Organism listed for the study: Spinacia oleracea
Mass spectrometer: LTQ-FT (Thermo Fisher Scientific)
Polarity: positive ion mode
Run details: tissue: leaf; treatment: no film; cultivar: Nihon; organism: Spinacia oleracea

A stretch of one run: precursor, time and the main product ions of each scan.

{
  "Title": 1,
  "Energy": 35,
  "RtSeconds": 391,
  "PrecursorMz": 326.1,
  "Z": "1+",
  "x": [269.2, 289.9, 268.1, 272.1, 236.1, 270.2, 282.1, 289.2, 317.1, 259.8, 254.1, 164.1, 224.1, 163.0, 235.4, 127.1, 128.1, 146.0],
  "RelativeIntensity": [1000, 577, 235, 221, 113, 91, 91, 83, 82, 75, 70, 67, 46, 42, 39, 38, 37, 34]
}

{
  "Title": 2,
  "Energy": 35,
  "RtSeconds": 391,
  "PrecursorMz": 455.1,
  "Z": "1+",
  "x": [293.1, 436.7, 339.0],
  "RelativeIntensity": [1000, 131, 73]
}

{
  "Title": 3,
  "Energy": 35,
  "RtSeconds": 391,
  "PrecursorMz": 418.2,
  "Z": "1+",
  "x": [256.2, 303.2, 326.2, 400.6, 255.0, 163.1, 244.1, 325.1, 197.1, 361.0, 389.3, 401.2, 383.4, 267.9],
  "RelativeIntensity": [1000, 620, 260, 258, 256, 167, 143, 141, 114, 83, 74, 61, 43, 39]
}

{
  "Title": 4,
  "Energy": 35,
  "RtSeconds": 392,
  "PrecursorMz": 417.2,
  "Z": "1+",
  "x": [254.9, 163.0, 269.1, 324.6, 300.0, 327.1, 145.1, 237.2, 325.2, 326.3, 398.3],
  "RelativeIntensity": [1000, 318, 90, 86, 86, 56, 46, 42, 40, 33, 28]
}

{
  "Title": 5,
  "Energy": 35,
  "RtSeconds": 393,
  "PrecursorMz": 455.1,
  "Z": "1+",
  "x": [293.1, 335.0, 338.1, 379.3, 365.2, 401.1, 337.0],
  "RelativeIntensity": [1000, 127, 104, 102, 85, 59, 38]
}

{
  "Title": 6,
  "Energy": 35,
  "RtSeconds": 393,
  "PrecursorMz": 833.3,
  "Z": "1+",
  "x": [809.5, 715.8, 279.2, 808.6],
  "RelativeIntensity": [1000, 227, 148, 131]
}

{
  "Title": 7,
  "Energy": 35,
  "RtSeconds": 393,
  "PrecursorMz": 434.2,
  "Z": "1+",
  "x": [415.9, 254.9, 197.0],
  "RelativeIntensity": [1000, 484, 396]
}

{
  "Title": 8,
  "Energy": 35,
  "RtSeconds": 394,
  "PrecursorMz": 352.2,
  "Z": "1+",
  "x": [235.1, 118.2],
  "RelativeIntensity": [1000, 71]
}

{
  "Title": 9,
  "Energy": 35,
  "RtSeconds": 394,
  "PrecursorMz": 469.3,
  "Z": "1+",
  "x": [351.9, 235.1, 351.2],
  "RelativeIntensity": [1000, 671, 155]
}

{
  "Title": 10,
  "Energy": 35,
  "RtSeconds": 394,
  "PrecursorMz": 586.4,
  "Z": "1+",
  "x": [352.0, 235.2, 350.9, 469.5, 408.7],
  "RelativeIntensity": [1000, 666, 557, 408, 275]
}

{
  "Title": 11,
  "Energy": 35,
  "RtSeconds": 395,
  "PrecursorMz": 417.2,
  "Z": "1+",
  "x": [255.0],
  "RelativeIntensity": [1000]
}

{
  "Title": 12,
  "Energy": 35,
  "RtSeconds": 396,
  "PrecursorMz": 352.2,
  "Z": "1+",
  "x": [235.1, 118.2],
  "RelativeIntensity": [1000, 67]
}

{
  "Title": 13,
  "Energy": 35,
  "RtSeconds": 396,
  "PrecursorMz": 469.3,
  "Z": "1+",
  "x": [352.0, 235.1, 351.3],
  "RelativeIntensity": [1000, 692, 223]
}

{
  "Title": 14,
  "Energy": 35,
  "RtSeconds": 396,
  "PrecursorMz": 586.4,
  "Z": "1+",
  "x": [469.0, 352.0, 234.7],
  "RelativeIntensity": [1000, 220, 175]
}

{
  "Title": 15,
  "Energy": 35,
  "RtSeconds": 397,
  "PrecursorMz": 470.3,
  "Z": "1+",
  "x": [352.0, 353.0, 235.2, 236.2, 307.9, 351.3, 350.0, 398.6],
  "RelativeIntensity": [1000, 600, 510, 296, 123, 81, 23, 22]
}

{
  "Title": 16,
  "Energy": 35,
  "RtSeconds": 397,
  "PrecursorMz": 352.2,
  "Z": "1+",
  "x": [235.1, 118.2],
  "RelativeIntensity": [1000, 63]
}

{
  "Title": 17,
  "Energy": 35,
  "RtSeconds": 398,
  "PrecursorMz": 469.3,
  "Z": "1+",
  "x": [351.8, 235.1],
  "RelativeIntensity": [1000, 582]
}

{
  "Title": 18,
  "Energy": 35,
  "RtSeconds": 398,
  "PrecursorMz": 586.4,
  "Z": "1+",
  "x": [351.8, 262.2, 569.3],
  "RelativeIntensity": [1000, 406, 199]
}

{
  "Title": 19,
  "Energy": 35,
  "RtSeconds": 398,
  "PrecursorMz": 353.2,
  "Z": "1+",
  "x": [235.1, 236.2, 306.2],
  "RelativeIntensity": [1000, 29, 23]
}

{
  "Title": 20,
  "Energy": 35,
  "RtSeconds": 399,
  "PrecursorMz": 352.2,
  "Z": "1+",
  "x": [235.1, 118.2],
  "RelativeIntensity": [1000, 65]
}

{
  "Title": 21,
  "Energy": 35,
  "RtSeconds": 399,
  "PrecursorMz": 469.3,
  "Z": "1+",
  "x": [351.8, 235.1],
  "RelativeIntensity": [1000, 544]
}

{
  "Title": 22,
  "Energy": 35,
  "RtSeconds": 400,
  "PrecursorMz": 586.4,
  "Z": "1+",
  "x": [313.4, 352.0, 469.0, 232.2, 335.1, 567.7],
  "RelativeIntensity": [1000, 627, 533, 463, 416, 352]
}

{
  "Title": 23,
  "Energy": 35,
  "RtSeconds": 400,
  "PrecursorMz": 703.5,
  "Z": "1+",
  "x": [540.3, 381.3, 686.4, 443.0, 640.9],
  "RelativeIntensity": [1000, 854, 627, 574, 501]
}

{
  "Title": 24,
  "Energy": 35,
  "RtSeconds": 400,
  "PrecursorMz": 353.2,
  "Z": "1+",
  "x": [236.1, 235.0, 308.1, 156.1, 335.2, 175.1, 167.1, 307.0, 293.1, 277.3, 329.4, 118.3, 162.2, 173.1, 280.9],
  "RelativeIntensity": [1000, 523, 121, 92, 51, 49, 47, 42, 40, 33, 32, 29, 28, 21, 20]
}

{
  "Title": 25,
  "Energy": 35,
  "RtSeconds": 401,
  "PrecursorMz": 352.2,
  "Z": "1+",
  "x": [235.1, 118.2],
  "RelativeIntensity": [1000, 80]
}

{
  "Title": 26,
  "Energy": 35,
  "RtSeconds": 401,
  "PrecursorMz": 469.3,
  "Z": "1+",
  "x": [352.0, 235.2, 351.4, 370.9],
  "RelativeIntensity": [1000, 626, 183, 26]
}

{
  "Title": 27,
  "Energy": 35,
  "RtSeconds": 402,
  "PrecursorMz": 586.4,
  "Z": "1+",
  "x": [468.9, 441.1, 181.2, 227.2, 351.9, 569.1, 512.5, 384.4, 494.3, 235.4, 493.6, 456.0],
  "RelativeIntensity": [1000, 681, 675, 508, 498, 361, 307, 290, 272, 271, 196, 179]
}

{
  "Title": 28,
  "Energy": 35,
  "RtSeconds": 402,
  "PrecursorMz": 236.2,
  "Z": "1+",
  "x": [86.2, 118.1, 87.3, 119.2, 218.1],
  "RelativeIntensity": [1000, 220, 134, 115, 22]
}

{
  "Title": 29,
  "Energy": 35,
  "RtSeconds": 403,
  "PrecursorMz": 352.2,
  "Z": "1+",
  "x": [235.1, 118.3, 162.2, 231.0, 306.0, 161.2, 174.3, 106.3],
  "RelativeIntensity": [1000, 138, 84, 45, 42, 39, 23, 21]
}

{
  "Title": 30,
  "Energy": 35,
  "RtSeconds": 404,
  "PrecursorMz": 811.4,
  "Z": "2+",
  "x": [736.5, 680.1, 666.1, 722.6, 737.4, 1164.4, 1165.4, 681.0, 787.8, 1221.5, 727.8, 1065.4, 788.5, 1222.5, 793.1, 1066.4, 994.4, 666.9],
  "RelativeIntensity": [1000, 704, 252, 208, 208, 194, 135, 132, 114, 113, 112, 93, 90, 84, 81, 68, 62, 44]
}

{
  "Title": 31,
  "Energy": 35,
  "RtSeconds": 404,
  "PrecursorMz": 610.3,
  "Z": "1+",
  "x": [448.2, 397.2, 449.2, 577.2, 398.2, 195.1, 365.2, 436.2, 368.1, 236.1, 578.2, 366.2, 224.2, 592.2, 434.2, 369.2, 437.3, 174.2],
  "RelativeIntensity": [1000, 980, 251, 247, 236, 176, 141, 135, 104, 94, 87, 52, 32, 31, 31, 27, 27, 26]
}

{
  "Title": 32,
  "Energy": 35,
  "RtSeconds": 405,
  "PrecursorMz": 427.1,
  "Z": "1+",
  "x": [298.0, 409.1],
  "RelativeIntensity": [1000, 24]
}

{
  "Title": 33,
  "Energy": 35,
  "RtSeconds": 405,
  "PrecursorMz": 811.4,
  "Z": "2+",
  "x": [736.9, 680.1, 736.2, 666.1, 788.2, 1164.5, 1165.5, 722.6, 793.5, 681.0, 1222.5, 728.0, 1221.6, 1066.4, 666.8, 1065.3, 1166.5, 737.9],
  "RelativeIntensity": [1000, 787, 339, 283, 231, 225, 218, 203, 150, 135, 114, 100, 97, 96, 80, 78, 78, 65]
}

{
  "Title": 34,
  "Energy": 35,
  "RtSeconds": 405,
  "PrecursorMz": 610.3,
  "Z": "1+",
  "x": [448.2, 397.2, 577.2, 449.2, 398.2, 195.1, 365.2, 368.2, 436.1, 578.3, 236.1, 366.3, 592.2, 174.1, 224.1, 434.2, 437.2, 348.2],
  "RelativeIntensity": [1000, 944, 242, 220, 203, 166, 128, 124, 114, 92, 79, 55, 44, 31, 31, 28, 27, 25]
}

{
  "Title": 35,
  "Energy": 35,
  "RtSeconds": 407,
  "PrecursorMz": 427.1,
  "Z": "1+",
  "x": [298.1, 409.1, 352.2],
  "RelativeIntensity": [1000, 25, 24]
}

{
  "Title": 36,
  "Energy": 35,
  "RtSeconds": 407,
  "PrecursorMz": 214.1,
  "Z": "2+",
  "x": [308.1, 120.1, 191.1, 338.0, 205.6, 169.5, 306.1, 74.2, 160.4, 364.1, 182.6, 73.1, 177.0, 146.6, 298.1, 356.0, 130.2, 257.2],
  "RelativeIntensity": [1000, 521, 240, 204, 201, 179, 127, 107, 89, 85, 75, 70, 69, 47, 28, 27, 23, 23]
}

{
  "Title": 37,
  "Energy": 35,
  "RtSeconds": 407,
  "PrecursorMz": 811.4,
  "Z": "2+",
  "x": [736.6, 680.5, 679.8, 1164.5, 666.1, 722.6, 788.1, 1165.5, 737.4, 1065.4, 1222.5, 1221.5, 793.2, 728.1, 1066.4, 994.4, 666.9, 723.5],
  "RelativeIntensity": [1000, 455, 373, 227, 226, 176, 158, 150, 144, 102, 87, 86, 81, 69, 57, 56, 52, 45]
}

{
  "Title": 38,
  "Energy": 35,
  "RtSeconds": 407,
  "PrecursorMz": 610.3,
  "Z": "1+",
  "x": [448.2, 397.2, 398.2, 449.2, 577.2, 195.2, 436.0, 365.2, 368.2, 236.1, 578.3, 366.3, 224.2, 592.2, 174.2, 434.3, 369.3, 437.1],
  "RelativeIntensity": [1000, 993, 274, 242, 234, 182, 131, 124, 116, 95, 93, 62, 40, 35, 33, 32, 30, 27]
}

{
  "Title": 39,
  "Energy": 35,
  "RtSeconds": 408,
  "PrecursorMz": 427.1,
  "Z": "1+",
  "x": [298.1, 409.1, 352.1, 235.0],
  "RelativeIntensity": [1000, 26, 22, 20]
}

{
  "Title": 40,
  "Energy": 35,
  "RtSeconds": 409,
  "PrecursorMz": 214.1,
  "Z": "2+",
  "x": [308.1, 120.1, 191.1, 338.1, 205.5, 169.5, 74.1, 306.0, 160.4, 364.1, 73.1, 182.6, 177.1, 146.6, 297.9, 130.2, 356.1],
  "RelativeIntensity": [1000, 560, 210, 204, 180, 155, 133, 108, 102, 101, 69, 66, 65, 48, 32, 30, 25]
}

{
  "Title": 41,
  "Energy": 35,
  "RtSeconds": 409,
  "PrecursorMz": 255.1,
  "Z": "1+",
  "x": [163.1, 93.2, 130.3, 237.1, 144.9, 171.0, 197.2, 212.2, 167.1, 201.2, 95.4, 219.2, 227.1, 141.0, 223.3, 97.3, 195.2, 112.1],
  "RelativeIntensity": [1000, 640, 484, 275, 73, 72, 47, 47, 43, 43, 43, 41, 33, 29, 29, 29, 28, 27]
}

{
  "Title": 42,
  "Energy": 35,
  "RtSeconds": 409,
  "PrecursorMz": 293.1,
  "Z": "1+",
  "x": [275.2, 253.2, 101.2, 276.0, 215.2, 118.3, 243.2, 160.6, 110.2, 203.1, 149.3, 265.0, 219.3, 192.3, 221.2, 133.1, 260.8],
  "RelativeIntensity": [1000, 651, 473, 342, 330, 306, 282, 250, 246, 199, 188, 176, 152, 140, 130, 116, 105]
}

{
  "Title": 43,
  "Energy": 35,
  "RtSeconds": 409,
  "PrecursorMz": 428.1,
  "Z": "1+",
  "x": [298.0, 299.1, 409.1],
  "RelativeIntensity": [1000, 54, 21]
}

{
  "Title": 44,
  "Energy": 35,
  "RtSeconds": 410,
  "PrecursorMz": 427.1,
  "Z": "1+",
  "x": [298.1, 409.2],
  "RelativeIntensity": [1000, 30]
}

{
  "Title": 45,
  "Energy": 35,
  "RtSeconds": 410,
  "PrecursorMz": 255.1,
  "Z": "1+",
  "x": [163.0, 130.2, 93.2, 237.1, 103.1, 123.1, 218.8, 110.6, 213.3, 85.0, 140.9, 144.6, 226.2, 219.4, 109.1, 124.0, 153.3, 135.3],
  "RelativeIntensity": [1000, 568, 403, 314, 122, 86, 82, 80, 67, 64, 47, 44, 42, 40, 38, 32, 30, 30]
}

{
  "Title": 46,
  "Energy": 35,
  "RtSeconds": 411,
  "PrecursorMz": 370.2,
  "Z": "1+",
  "x": [116.1, 289.1],
  "RelativeIntensity": [1000, 22]
}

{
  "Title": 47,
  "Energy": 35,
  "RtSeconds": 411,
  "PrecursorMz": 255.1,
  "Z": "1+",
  "x": [163.1, 130.3, 93.2, 237.2, 219.3, 145.0, 147.4, 199.2, 95.4, 156.2, 135.3, 153.5, 161.1, 127.0, 171.1, 225.1, 97.1, 85.0],
  "RelativeIntensity": [1000, 542, 490, 285, 200, 183, 85, 59, 44, 38, 33, 33, 33, 33, 29, 29, 29, 25]
}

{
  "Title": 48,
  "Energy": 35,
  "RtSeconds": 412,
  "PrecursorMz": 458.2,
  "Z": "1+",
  "x": [296.0, 367.1, 440.3, 421.0, 295.0, 165.2, 203.3, 277.1, 398.2, 441.6, 168.2, 307.3, 162.6],
  "RelativeIntensity": [1000, 463, 409, 380, 306, 183, 172, 162, 154, 146, 117, 108, 98]
}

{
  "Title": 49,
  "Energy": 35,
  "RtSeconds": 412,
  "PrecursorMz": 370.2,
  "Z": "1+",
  "x": [116.2, 288.9],
  "RelativeIntensity": [1000, 42]
}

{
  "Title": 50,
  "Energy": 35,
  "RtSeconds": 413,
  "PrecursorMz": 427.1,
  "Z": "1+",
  "x": [298.1, 409.0, 352.1],
  "RelativeIntensity": [1000, 26, 21]
}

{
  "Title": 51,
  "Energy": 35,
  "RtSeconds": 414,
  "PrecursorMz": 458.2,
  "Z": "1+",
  "x": [440.2, 307.1, 324.0],
  "RelativeIntensity": [1000, 959, 536]
}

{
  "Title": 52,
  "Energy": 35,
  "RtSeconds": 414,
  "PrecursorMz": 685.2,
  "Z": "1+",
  "x": [341.0, 281.1, 430.0, 415.1],
  "RelativeIntensity": [1000, 553, 497, 435]
}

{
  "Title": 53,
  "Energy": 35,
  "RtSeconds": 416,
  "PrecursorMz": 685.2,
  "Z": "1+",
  "x": [342.3, 524.5, 430.0, 343.8, 326.1, 355.2],
  "RelativeIntensity": [1000, 766, 573, 382, 299, 271]
}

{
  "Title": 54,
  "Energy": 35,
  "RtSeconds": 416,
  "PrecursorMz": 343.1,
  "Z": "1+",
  "x": [324.8, 289.2, 290.0, 271.7, 325.9, 315.0, 180.0, 270.9, 279.3, 288.4, 163.1, 127.3, 224.0, 299.4, 275.1, 285.2, 144.8, 181.0],
  "RelativeIntensity": [1000, 550, 278, 188, 162, 133, 119, 113, 104, 89, 78, 69, 52, 42, 38, 38, 35, 33]
}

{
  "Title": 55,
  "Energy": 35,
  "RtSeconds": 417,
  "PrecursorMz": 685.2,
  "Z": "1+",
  "x": [505.6, 595.4, 411.3, 340.9, 344.0, 326.2],
  "RelativeIntensity": [1000, 1000, 673, 665, 470, 424]
}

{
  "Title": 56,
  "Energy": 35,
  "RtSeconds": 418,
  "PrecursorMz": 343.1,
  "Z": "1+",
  "x": [325.1, 288.8, 180.0, 162.9, 145.0, 290.2, 286.2, 306.5, 287.3, 301.3, 195.2, 299.1, 326.0, 289.6, 308.1, 327.0, 244.2, 259.4],
  "RelativeIntensity": [1000, 804, 154, 152, 132, 112, 78, 70, 54, 51, 47, 47, 39, 39, 37, 35, 32, 30]
}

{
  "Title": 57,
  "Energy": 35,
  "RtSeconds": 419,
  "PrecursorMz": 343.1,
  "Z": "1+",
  "x": [325.0, 288.7, 145.0, 289.5, 163.0, 180.0, 272.3, 258.6, 315.1, 221.3, 126.9, 328.1, 144.0, 290.2, 181.1, 326.0, 306.9, 270.9],
  "RelativeIntensity": [1000, 859, 348, 243, 207, 201, 160, 114, 109, 107, 100, 96, 92, 92, 84, 72, 71, 68]
}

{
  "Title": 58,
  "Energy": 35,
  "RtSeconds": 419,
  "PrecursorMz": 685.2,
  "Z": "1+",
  "x": [430.0, 428.8, 342.2],
  "RelativeIntensity": [1000, 618, 555]
}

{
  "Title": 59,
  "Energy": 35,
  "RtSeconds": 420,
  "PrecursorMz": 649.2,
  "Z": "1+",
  "x": [427.1, 564.9, 537.2],
  "RelativeIntensity": [1000, 338, 211]
}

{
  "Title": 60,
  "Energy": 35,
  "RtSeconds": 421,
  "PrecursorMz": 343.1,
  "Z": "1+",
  "x": [324.9, 288.7, 259.2, 289.7, 333.6, 297.3, 235.1, 314.9, 180.0, 275.3, 146.0, 258.6, 143.9, 253.1, 127.1, 215.6, 306.9, 145.1],
  "RelativeIntensity": [1000, 491, 241, 228, 119, 97, 96, 90, 89, 58, 55, 47, 42, 39, 34, 34, 31, 31]
}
